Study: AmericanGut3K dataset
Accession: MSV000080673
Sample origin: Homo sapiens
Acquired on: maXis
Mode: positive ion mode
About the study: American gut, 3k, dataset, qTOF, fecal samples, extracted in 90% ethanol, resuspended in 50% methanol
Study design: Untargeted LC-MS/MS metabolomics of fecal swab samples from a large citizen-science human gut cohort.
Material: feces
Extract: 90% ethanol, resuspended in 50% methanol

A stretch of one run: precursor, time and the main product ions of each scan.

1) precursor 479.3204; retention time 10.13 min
mz <- c(479.3240, 459.2737, 311.1389, 98.9829, 477.4536, 361.1513, 465.3635)
int <- c(100, 11, 10, 7, 5, 4, 4)

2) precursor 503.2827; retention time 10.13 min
mz <- c(503.2809, 501.3157, 457.2806, 353.2064, 501.3591, 411.2428, 441.2603, 311.2876, 459.3481, 444.3342, 190.0888, 457.2407, 438.4344)
int <- c(100, 17, 17, 8, 7, 7, 6, 6, 6, 4, 4, 4, 4)

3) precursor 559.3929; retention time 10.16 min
mz <- c(515.3252, 262.9616, 556.5543, 89.0611, 87.0443, 557.8021, 255.1011, 165.0921, 99.0823, 175.0829, 204.1308, 457.2800, 544.6392, 556.3519, 123.1178, 194.1377, 541.3771, 556.3999)
int <- c(100, 57, 57, 55, 52, 50, 48, 47, 45, 45, 43, 34, 34, 34, 33, 33, 33, 33)

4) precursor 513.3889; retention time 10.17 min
mz <- c(147.0369, 283.2671, 510.4009, 160.1313, 511.3779, 85.1017, 510.8550, 297.2849, 427.1646, 509.1465, 293.2773, 111.1150, 161.0792, 246.8016, 447.3436, 339.2715, 239.2352, 489.8158)
int <- c(100, 80, 79, 71, 59, 56, 56, 54, 54, 54, 52, 48, 46, 43, 43, 41, 38, 38)

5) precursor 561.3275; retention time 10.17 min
mz <- c(559.3841, 561.3217, 165.0866, 515.3173, 559.3246, 458.2761, 130.0871, 559.5006, 82.9484, 124.0827, 195.1172, 199.1122, 520.9710, 163.1050, 429.2727, 513.3925)
int <- c(100, 71, 15, 10, 8, 8, 8, 7, 6, 5, 5, 5, 5, 5, 5, 4)

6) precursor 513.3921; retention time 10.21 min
mz <- c(513.3851, 265.2524, 511.4469, 133.0159, 511.4192, 311.1759, 165.1039, 171.1355, 510.4162, 470.3125, 511.2622, 333.2101, 510.3530)
int <- c(100, 36, 31, 25, 25, 20, 19, 19, 16, 15, 14, 13, 13)

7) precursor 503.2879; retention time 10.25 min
mz <- c(503.2814, 501.3369, 500.3812, 117.0949, 457.2732, 211.0988, 347.2338, 448.2827, 458.2882, 255.2067, 477.5034)
int <- c(100, 17, 16, 10, 9, 9, 8, 7, 7, 7, 5)

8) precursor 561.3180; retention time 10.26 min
mz <- c(561.3187, 559.3842, 559.4985, 165.0856, 175.1436, 152.0774, 516.3126, 168.1003, 357.1931, 399.2238, 558.3906, 517.3346, 264.2667, 285.9988, 559.5853, 377.1348, 559.0511)
int <- c(100, 96, 17, 7, 7, 6, 5, 5, 5, 5, 5, 4, 4, 4, 4, 3, 3)

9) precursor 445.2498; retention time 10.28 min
mz <- c(445.2442, 443.3022, 341.1997, 399.2317, 307.1899, 400.0208, 443.4557, 273.1740, 295.1901, 342.2023, 384.2625, 353.2359)
int <- c(100, 44, 9, 8, 7, 7, 7, 6, 6, 6, 5, 4)

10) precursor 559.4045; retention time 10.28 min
mz <- c(515.3254, 87.0446, 556.3622, 556.3209, 193.1439, 88.0502, 457.2701, 254.0197, 203.1272, 513.3795, 157.1282, 140.0426, 145.0863, 555.9540, 557.3049, 557.5177, 133.0856)
int <- c(100, 77, 61, 56, 54, 49, 46, 44, 41, 41, 40, 39, 39, 36, 34, 29, 27)

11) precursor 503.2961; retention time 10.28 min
mz <- c(458.2814, 501.3356, 123.1175, 341.0853, 457.2771, 458.2405, 127.1149, 477.4859, 400.2481, 339.0950, 500.5064, 399.2487, 432.9676)
int <- c(100, 65, 39, 39, 38, 35, 29, 29, 26, 21, 21, 19, 19)

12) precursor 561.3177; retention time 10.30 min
mz <- c(561.3232, 559.3840, 515.3289, 263.2360, 559.5187, 296.2483, 370.1685, 343.2089, 516.3167, 445.2427, 310.2889, 347.3405, 517.2166, 559.3165, 475.2702, 514.3794, 520.4645)
int <- c(100, 36, 9, 7, 5, 5, 5, 5, 4, 4, 3, 3, 3, 3, 3, 3, 3)

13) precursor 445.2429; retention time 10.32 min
mz <- c(445.2438, 443.3019, 399.2292, 343.3091, 371.2061, 413.3392, 399.2593, 443.2200, 283.2656, 443.3610, 89.0610, 400.2308)
int <- c(100, 20, 12, 8, 7, 7, 7, 7, 6, 6, 6, 5)

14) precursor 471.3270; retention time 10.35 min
mz <- c(471.3299, 171.1398, 222.1459, 283.1756, 347.1876, 89.0583, 229.2229, 163.1473, 126.0928, 468.4966, 469.2159, 428.3087, 469.2687)
int <- c(100, 12, 11, 8, 8, 7, 6, 6, 5, 5, 5, 4, 4)

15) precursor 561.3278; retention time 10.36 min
mz <- c(561.3274, 559.3807, 457.2800, 559.5182, 165.0894, 231.2175, 276.2468, 322.2327, 517.3294, 515.3084, 285.1237, 513.5564, 558.4380, 167.0751, 416.2202, 419.2387, 515.3549, 334.3211)
int <- c(100, 100, 10, 8, 8, 8, 7, 7, 7, 7, 7, 7, 7, 6, 6, 6, 5, 5)

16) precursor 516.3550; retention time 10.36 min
mz <- c(516.3596, 470.3199, 283.1692, 350.8237, 468.3694, 469.3076, 165.0868)
int <- c(100, 38, 33, 30, 24, 23, 18)

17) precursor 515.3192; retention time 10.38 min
mz <- c(133.0857, 513.4222, 197.1123, 513.3884, 513.3478, 507.8342, 431.1563, 512.5536, 471.3288, 386.3196, 411.2773)
int <- c(100, 91, 86, 86, 83, 71, 69, 69, 66, 60, 46)

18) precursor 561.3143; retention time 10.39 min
mz <- c(559.3744, 559.5187, 117.0911, 289.1173, 457.2759, 558.3970, 515.3074, 558.3521, 281.2920, 506.8476, 469.3138, 497.8166, 528.4997, 558.4330, 284.3013, 400.2363, 518.9148, 547.3287)
int <- c(100, 54, 9, 9, 7, 7, 7, 6, 6, 6, 6, 6, 6, 6, 6, 6, 6, 6)

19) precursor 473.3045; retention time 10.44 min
mz <- c(471.3246, 409.7542, 403.1828, 471.2077, 424.8415, 440.0881, 471.5029, 408.9720, 138.9053)
int <- c(100, 10, 9, 8, 8, 8, 7, 7, 5)

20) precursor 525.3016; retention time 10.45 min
mz <- c(523.5986, 522.5984, 148.9123, 227.1994, 522.5261, 98.9788, 293.1370, 507.1699, 521.6443, 314.2773, 380.1970)
int <- c(100, 78, 10, 9, 7, 7, 7, 6, 6, 6, 5)

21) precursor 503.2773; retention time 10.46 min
mz <- c(503.2788, 457.2859, 501.3296, 413.2866, 194.1761, 341.2979, 459.2711, 339.2939, 219.0265, 500.4357, 375.1595, 501.4084, 357.1751, 437.2168)
int <- c(100, 12, 11, 9, 8, 7, 7, 7, 6, 6, 6, 5, 5, 5)

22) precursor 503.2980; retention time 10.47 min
mz <- c(265.2714, 339.1518, 259.0023, 500.3678, 199.1393, 482.3677, 501.3372, 486.4770, 198.8365, 457.2803, 458.2506, 411.2690, 501.3699)
int <- c(100, 100, 71, 66, 63, 63, 63, 55, 50, 50, 50, 45, 42)

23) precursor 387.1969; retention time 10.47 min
mz <- c(387.1973, 385.2891, 385.2653, 341.1924, 316.7594, 371.2223, 371.1118, 177.1124, 295.1597)
int <- c(100, 19, 13, 13, 11, 9, 7, 6, 5)

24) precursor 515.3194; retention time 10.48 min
mz <- c(470.3263, 133.0839, 267.1212, 410.9998, 512.1932, 513.3748, 411.2742)
int <- c(100, 95, 72, 67, 62, 60, 45)

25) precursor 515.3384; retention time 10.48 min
mz <- c(411.2751, 469.3194, 255.2382, 513.3892, 287.0885, 489.7997, 273.1417, 473.2059, 179.1864, 172.1493, 513.3334, 283.2379, 289.2543)
int <- c(100, 85, 78, 78, 71, 61, 56, 51, 49, 44, 44, 41, 39)

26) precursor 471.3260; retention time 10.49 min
mz <- c(471.3252, 469.3121, 385.0964, 468.2543, 135.1149, 423.3326, 353.2595, 469.2187, 429.1552, 240.2416, 452.3486, 468.4179, 468.3097, 314.1802)
int <- c(100, 12, 11, 11, 9, 8, 7, 7, 7, 6, 6, 6, 6, 5)

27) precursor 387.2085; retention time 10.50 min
mz <- c(342.2019, 341.1952, 318.9917, 385.2533, 385.2152, 342.1709, 385.0023)
int <- c(100, 91, 72, 66, 62, 56, 50)

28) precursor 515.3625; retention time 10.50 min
mz <- c(515.3549, 321.2943, 512.5438, 328.1885, 158.1534, 513.3391, 350.1572, 472.2335, 205.1039, 428.3499, 218.8625, 468.3525)
int <- c(100, 10, 10, 9, 8, 7, 5, 5, 5, 5, 5, 4)
